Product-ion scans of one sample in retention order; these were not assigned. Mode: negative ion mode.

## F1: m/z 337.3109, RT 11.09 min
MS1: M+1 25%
337.311 100

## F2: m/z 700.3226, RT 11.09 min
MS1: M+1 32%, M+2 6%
126.904 2
312.290 5
641.572 100
642.575 28

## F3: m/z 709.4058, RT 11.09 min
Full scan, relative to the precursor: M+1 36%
126.904 100
363.087 9
677.383 20
678.378 19
679.397 14
709.409 8

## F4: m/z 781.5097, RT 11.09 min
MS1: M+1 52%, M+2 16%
126.905 23
141.017 7
249.186 75
250.188 12
251.200 11
253.217 100
254.222 11
305.197 7
473.387 10
489.306 33
617.475 7
701.541 7
702.543 8
721.485 10

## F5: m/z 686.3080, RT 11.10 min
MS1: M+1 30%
126.905 3
283.261 3
294.242 3
312.291 5
324.255 4
624.516 4
625.529 6
626.530 2
641.107 3
641.532 7
641.572 100
642.575 37

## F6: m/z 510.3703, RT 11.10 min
126.906 100
364.189 72
433.261 38

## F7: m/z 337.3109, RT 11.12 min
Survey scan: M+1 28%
243.087 4
337.311 100

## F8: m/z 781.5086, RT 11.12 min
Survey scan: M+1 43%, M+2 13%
126.905 31
249.186 100
250.191 24
251.204 8
253.095 9
253.216 91
254.220 16
305.196 8
473.386 11
474.383 7
485.275 6
489.307 33
701.540 7
702.540 12

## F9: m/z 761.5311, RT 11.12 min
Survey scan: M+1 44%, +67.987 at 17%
117.930 14
126.906 38
161.096 21
161.100 29
281.249 14
310.315 12
329.285 29
330.288 13
700.548 15
761.533 100

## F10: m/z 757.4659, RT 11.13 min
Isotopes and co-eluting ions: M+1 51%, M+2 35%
110.972 24
112.985 69
115.038 23
126.905 100
227.200 22
283.263 24
696.615 26
757.456 44

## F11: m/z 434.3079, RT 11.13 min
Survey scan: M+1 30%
126.905 28
312.290 27
337.312 100
338.313 30

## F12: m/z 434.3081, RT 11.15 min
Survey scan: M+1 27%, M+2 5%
108.998 16
126.904 39
139.021 16
312.293 39
337.312 100
338.312 21

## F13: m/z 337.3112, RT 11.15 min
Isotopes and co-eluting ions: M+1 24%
337.199 6
337.311 100

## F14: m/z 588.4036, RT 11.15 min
112.985 68
126.906 31
281.245 15
310.243 12
391.358 100
392.364 32
533.352 88
534.351 20
588.406 16

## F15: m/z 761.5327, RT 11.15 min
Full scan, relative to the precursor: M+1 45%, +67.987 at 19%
117.053 20
126.906 49
161.100 54
162.103 32
329.293 33
353.202 17
701.531 19
761.529 100

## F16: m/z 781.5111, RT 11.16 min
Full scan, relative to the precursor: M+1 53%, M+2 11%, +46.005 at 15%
126.905 36
141.019 6
249.187 61
250.194 8
251.203 14
253.095 9
253.218 100
254.222 12
305.197 9
449.294 11
489.306 34
617.481 9
701.545 9
721.485 11

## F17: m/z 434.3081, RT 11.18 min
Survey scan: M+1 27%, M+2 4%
139.020 48
173.064 44
312.283 56
312.291 74
313.288 28
337.313 100

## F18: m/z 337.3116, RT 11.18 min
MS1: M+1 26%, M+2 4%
337.311 100

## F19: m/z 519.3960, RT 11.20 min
126.904 3
329.285 6
473.384 100
474.388 28
475.380 5

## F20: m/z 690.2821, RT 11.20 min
126.903 9
139.020 14
284.258 31
312.289 26
313.295 6
372.671 6
434.308 11
641.574 10
642.576 100
643.574 37
644.571 27

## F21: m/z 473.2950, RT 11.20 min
126.904 47
219.088 100
220.086 67
370.761 45
387.273 42
457.355 39
458.355 49

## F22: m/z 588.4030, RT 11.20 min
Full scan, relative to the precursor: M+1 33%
112.985 56
126.906 17
310.241 18
391.356 100
392.357 30
533.350 82
534.353 29
535.339 12
588.395 12

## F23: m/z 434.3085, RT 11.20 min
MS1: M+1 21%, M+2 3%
312.292 100
313.296 35
337.311 55
387.330 57

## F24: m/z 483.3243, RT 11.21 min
127.040 12
185.061 100
186.062 17

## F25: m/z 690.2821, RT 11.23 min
170.845 12
214.831 11
284.259 99
285.262 17
484.301 8
641.569 15
642.575 100
643.578 46
644.583 19

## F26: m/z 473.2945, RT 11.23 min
126.901 43
219.088 100
348.219 31
387.274 83
388.274 28
457.353 34
458.359 31

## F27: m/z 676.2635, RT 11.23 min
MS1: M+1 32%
122.972 34
126.905 100
284.259 35
674.502 44

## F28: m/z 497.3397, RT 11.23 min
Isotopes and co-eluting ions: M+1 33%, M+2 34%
126.905 28
363.184 100
364.185 78
365.182 23
425.127 35
433.263 73
434.264 43
435.260 22

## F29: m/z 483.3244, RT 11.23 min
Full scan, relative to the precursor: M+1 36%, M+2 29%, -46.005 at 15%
185.061 100
186.063 23
363.182 10

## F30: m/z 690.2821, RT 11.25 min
126.905 10
170.846 6
254.243 5
254.251 5
284.259 100
285.262 22
629.473 8
641.583 6
642.574 66
643.570 39
644.568 11
645.577 7

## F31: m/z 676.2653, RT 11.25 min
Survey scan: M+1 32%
125.024 34
126.906 100
126.921 24
283.262 30
284.258 48

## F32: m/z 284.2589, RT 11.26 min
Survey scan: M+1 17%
221.066 100

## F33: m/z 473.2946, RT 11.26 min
219.088 100
387.274 90
457.353 65
458.359 27

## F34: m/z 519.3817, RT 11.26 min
185.062 6
473.337 3
473.385 100
474.387 43
475.367 3
475.385 8

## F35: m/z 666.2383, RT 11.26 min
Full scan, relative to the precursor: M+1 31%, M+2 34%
112.987 64
301.043 49
363.189 45
364.187 56
533.377 66
602.455 80
617.470 45
618.479 100
619.470 64
619.487 86

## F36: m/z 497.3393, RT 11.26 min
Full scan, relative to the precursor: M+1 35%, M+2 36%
211.039 19
363.182 85
364.186 100
365.184 60
433.264 58
434.268 31
435.257 63
449.294 19

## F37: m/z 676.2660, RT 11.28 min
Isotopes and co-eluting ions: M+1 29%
126.904 100
284.259 28
674.076 22

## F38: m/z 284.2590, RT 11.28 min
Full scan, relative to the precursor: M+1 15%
221.068 100
239.080 81

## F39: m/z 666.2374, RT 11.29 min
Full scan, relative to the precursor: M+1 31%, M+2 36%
112.985 42
126.903 100
363.182 35
364.185 50
365.182 40
510.753 35
534.371 40
602.459 36
603.450 90
618.479 61
619.486 63
620.475 36

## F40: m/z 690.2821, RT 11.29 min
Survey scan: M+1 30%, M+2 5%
126.905 10
146.877 4
214.833 5
254.248 4
284.259 100
285.252 4
285.263 19
312.293 4
432.141 4
506.035 4
642.574 48
643.574 15
644.579 7
645.576 6

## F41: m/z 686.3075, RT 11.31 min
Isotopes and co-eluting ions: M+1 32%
312.288 5
606.502 3
624.510 6
624.552 4
625.522 4
641.571 100
642.576 29

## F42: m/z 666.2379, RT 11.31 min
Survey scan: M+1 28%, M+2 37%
112.986 42
126.905 82
364.190 68
365.183 32
532.371 39
533.365 41
602.455 39
618.485 80
619.480 64
620.481 100

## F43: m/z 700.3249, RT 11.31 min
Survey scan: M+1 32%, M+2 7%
312.291 9
313.293 2
476.276 2
496.284 2
641.572 100
642.574 34

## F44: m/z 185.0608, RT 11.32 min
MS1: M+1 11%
185.056 100

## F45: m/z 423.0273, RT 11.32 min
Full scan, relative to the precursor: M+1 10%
365.168 100
421.400 81

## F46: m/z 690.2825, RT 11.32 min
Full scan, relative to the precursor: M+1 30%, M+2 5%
216.832 3
282.969 3
284.260 100
285.253 3
285.264 17
506.249 4
611.054 3
628.476 3
629.477 4
641.569 3
642.575 40
643.576 23
644.572 7
645.508 3

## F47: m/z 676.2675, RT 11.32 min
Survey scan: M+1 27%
110.899 49
126.907 66
284.260 100
285.260 47
617.459 55

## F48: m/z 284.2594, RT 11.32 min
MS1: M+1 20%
221.067 100

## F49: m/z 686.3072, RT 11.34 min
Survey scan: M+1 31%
312.292 9
313.292 6
436.260 5
476.271 5
534.359 5
624.522 8
625.526 9
626.516 4
641.528 5
641.574 100
642.575 36
643.548 4

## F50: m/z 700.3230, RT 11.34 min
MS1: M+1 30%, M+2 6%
126.904 2
312.290 27
313.294 5
456.268 4
476.268 5
496.282 4
516.290 4
641.571 100
642.574 31
643.579 2

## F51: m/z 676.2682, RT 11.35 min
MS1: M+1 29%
126.906 100
283.287 29
284.259 38
491.144 32
630.472 32

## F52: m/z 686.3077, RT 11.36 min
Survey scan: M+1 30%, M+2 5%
126.905 4
312.291 26
313.295 6
392.222 4
445.070 4
458.271 4
476.270 4
496.285 6
516.284 9
624.522 15
625.520 6
641.572 100
641.925 4
642.572 32

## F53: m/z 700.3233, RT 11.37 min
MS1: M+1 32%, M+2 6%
126.906 5
264.993 2
305.000 5
312.290 49
313.295 12
456.266 3
476.274 6
477.278 4
496.278 5
516.286 4
540.270 2
641.526 3
641.571 100
642.575 32

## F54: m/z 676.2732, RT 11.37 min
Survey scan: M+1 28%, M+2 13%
126.904 100
284.261 23

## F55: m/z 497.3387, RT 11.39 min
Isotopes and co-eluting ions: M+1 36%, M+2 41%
363.184 100
364.187 88
365.180 37
433.262 74
434.263 96
435.249 22
435.267 30

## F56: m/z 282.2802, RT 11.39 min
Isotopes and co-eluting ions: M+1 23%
282.280 100

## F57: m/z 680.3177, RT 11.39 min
126.905 100

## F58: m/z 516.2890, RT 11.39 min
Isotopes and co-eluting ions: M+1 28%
126.905 100
473.374 72

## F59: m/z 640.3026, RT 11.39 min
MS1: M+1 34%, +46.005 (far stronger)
126.906 47
161.099 100
264.993 51
456.262 40
579.576 47

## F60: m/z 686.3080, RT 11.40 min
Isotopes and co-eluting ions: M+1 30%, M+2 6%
126.907 5
305.007 8
312.290 36
497.284 5
517.290 4
540.274 5
624.520 12
641.573 100
642.544 5
642.575 35

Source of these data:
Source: Asparagopsis taxiformis
Mass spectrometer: Bruker timsTOF
Preparation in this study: Freeze-dried biomass extracted with DCM:MeOH 2:1, fractionated by VLC (B', D', F', H', I'); Kinetex C18 reversed phase, water/acetonitrile with formic acid gradient, timsTOF Pro 2, negative ESI, DDA.
Material: gametophyte thalli
Extract: crude extract
Time: Summer
Sampling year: 2021
Title: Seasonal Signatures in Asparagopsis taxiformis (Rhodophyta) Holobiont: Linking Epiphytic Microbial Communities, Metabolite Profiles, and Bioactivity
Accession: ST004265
